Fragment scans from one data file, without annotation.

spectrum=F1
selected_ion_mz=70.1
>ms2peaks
- 50.5/9
- 51.0/9
- 53.0/27
- 53.6/11
- 54.4/10
- 70.1/100

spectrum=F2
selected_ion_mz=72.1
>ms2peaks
- 51.8/46
- 54.0/70
- 54.7/54
- 56.1/100
- 58.5/55
- 72.1/93

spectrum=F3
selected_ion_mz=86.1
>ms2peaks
- 53.0/100
- 55.3/17
- 62.0/14
- 63.2/14
- 67.7/18

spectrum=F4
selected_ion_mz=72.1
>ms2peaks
- 56.1/100
- 59.9/38
- 63.8/35
- 72.1/41

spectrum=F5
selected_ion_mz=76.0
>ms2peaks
- 53.2/98
- 60.3/97
- 73.8/100

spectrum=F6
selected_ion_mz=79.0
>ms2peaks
- 60.0/26
- 61.0/8
- 63.0/10
- 64.0/100

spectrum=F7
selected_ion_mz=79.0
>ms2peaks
- 59.1/4
- 60.0/22
- 63.0/7
- 64.0/100

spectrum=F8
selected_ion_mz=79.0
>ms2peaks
- 53.2/4
- 58.9/5
- 60.0/25
- 61.0/9
- 63.0/7
- 64.0/100
- 73.8/4
- 79.0/5

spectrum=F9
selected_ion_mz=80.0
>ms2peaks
- 51.7/90
- 53.0/100

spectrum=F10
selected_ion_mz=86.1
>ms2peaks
- 53.0/100
- 53.2/21
- 80.3/21

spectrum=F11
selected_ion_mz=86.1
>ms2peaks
- 52.7/7
- 53.0/100
- 53.1/8
- 54.0/18
- 54.0/7
- 56.7/8
- 69.0/12
- 72.9/8
- 74.1/9
- 80.5/9
